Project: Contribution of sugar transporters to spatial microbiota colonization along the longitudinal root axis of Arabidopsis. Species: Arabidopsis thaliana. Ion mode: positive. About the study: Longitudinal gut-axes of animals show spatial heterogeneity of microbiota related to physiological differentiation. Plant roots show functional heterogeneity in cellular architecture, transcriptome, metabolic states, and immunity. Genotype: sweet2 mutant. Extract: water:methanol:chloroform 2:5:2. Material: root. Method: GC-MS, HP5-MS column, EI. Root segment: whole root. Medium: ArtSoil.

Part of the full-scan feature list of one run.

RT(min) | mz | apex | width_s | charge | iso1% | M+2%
10.92 | 265.1 | 2.8e4 | 2 | 1 | 26 | -
10.92 | 217.1 | 2.6e4 | 2 | 1 | 21 | 15
10.92 | 117.0 | 2.4e4 | 2 | 1 | 15 | 16
10.93 | 175.0 | 4.1e4 | 2 | 1 | 18 | 19
10.93 | 307.1 | 3.2e4 | 2 | 1 | 31 | 14
10.93 | 263.1 | 2.3e4 | 2 | 1 | 27 | -
10.93 | 171.0 | 2.2e4 | 2 | 1 | 17 | 18
11.03 | 73.1 | 5.4e4 | 2 | - | - | -
11.03 | 117.1 | 3.0e4 | 2 | 1 | 15 | 9
11.03 | 243.1 | 2.4e4 | 2 | 1 | 26 | 11
11.11 | 159.1 | 1.4e5 | 2 | 1 | 16 | 5
11.11 | 73.1 | 9.2e4 | 2 | 1 | 11 | -
11.11 | 155.1 | 8.0e4 | 2 | 1 | 12 | 6
11.11 | 83.1 | 7.8e4 | 2 | 1 | 8 | 3
11.11 | 97.1 | 7.5e4 | 2 | 1 | 9 | 7
11.11 | 75.1 | 5.8e4 | 2 | - | - | -
11.11 | 216.1 | 5.4e4 | 2 | 1 | 25 | 7
11.11 | 245.1 | 4.9e4 | 2 | 1 | 24 | 7
11.11 | 215.1 | 4.6e4 | 2 | - | - | -
11.11 | 143.1 | 4.6e4 | 2 | 1 | 15 | 27
11.11 | 69.1 | 3.2e4 | 2 | - | - | -
11.11 | 117.0 | 3.2e4 | 2 | 1 | 11 | 9
11.11 | 139.1 | 3.2e4 | 2 | 1 | 13 | -
11.13 | 191.1 | 2.5e4 | 2 | 1 | 20 | 10
11.23 | 176.1 | 6.8e4 | 2 | 1 | 16 | 9
11.23 | 128.1 | 2.6e4 | 2 | - | - | -
11.23 | 217.1 | 3.8e4 | 2 | - | - | -
11.24 | 232.1 | 7.1e5 | 2 | 1 | 20 | 9
11.24 | 218.1 | 1.3e5 | 2 | 1 | 21 | 10
11.24 | 100.1 | 9.8e4 | 2 | 1 | 14 | 7
11.24 | 202.1 | 5.8e4 | 2 | 1 | 21 | 25
11.24 | 188.1 | 5.4e4 | 2 | - | - | -
11.24 | 117.0 | 2.9e4 | 2 | 1 | 14 | 17
11.25 | 73.1 | 3.4e5 | 3 | 1 | 10 | -
11.25 | 133.0 | 2.6e4 | 3 | - | - | -
11.26 | 147.1 | 1.8e5 | 3 | 1 | 17 | -
11.27 | 156.1 | 1.0e6 | 2 | 1 | 14 | 5
11.27 | 258.1 | 1.2e5 | 2 | 1 | 22 | 9
11.27 | 230.1 | 9.0e4 | 2 | 1 | 21 | -
11.28 | 84.1 | 3.6e4 | 2 | - | - | -
